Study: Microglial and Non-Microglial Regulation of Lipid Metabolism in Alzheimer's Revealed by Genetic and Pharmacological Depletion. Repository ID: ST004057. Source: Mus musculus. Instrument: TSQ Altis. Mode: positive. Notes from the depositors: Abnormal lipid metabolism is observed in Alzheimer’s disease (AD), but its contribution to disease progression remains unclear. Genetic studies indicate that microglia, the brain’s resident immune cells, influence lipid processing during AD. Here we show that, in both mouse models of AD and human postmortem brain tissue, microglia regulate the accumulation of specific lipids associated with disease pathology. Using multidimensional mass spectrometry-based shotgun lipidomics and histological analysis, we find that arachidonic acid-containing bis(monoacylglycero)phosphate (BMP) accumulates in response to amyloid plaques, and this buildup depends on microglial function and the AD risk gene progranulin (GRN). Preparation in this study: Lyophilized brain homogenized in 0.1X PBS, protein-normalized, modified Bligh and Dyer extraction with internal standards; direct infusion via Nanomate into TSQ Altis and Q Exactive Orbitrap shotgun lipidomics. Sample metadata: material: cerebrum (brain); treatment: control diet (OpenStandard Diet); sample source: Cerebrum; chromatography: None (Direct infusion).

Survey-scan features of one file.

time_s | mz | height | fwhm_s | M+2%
3 | 540.9 | 1.8e5 | 7 | -
4 | 587.8 | 5.9e4 | 6 | -
4 | 792.0 | 3.6e4 | 4 | -
4 | 498.2 | 1.6e5 | 13 | -
4 | 510.0 | 9.2e4 | 12 | -
4 | 688.9 | 7.4e4 | 6 | -
4 | 637.9 | 7.3e4 | 7 | -
5 | 500.2 | 1.6e5 | 16 | -
6 | 484.2 | 1.6e5 | 8 | -
6 | 494.2 | 1.3e5 | 10 | -
6 | 666.8 | 1.0e5 | 10 | -
6 | 750.2 | 4.6e4 | 9 | -
6 | 778.5 | 3.6e4 | 4 | -
7 | 515.6 | 8.2e4 | 6 | -
7 | 728.9 | 5.3e4 | 3 | -
7 | 651.5 | 1.3e5 | 4 | -
7 | 536.7 | 9.9e4 | 8 | -
7 | 686.0 | 5.0e4 | 14 | -
8 | 516.9 | 3.0e5 | 7 | -
8 | 566.3 | 9.6e4 | 4 | -
8 | 845.8 | 2.6e4 | 4 | -
9 | 615.0 | 3.6e5 | 6 | -
9 | 513.0 | 1.8e5 | 4 | -
9 | 568.0 | 1.3e5 | 11 | -
9 | 549.5 | 1.1e5 | 10 | -
9 | 493.5 | 8.7e4 | 4 | -
9 | 632.9 | 7.3e4 | 4 | -
9 | 642.4 | 7.1e4 | 7 | -
9 | 843.7 | 6.3e4 | 5 | -
9 | 701.8 | 5.0e4 | 10 | -
9 | 745.6 | 3.7e4 | 5 | -
10 | 511.6 | 9.7e4 | 11 | -
10 | 595.4 | 9.7e4 | 4 | -
10 | 526.5 | 8.1e4 | 7 | -
10 | 741.6 | 3.7e4 | 5 | -
10 | 703.2 | 5.1e4 | 4 | -
11 | 555.4 | 6.5e4 | 7 | -
13 | 664.8 | 4.8e4 | 4 | -
13 | 793.9 | 2.7e4 | 4 | -
13 | 566.8 | 6.6e4 | 4 | -
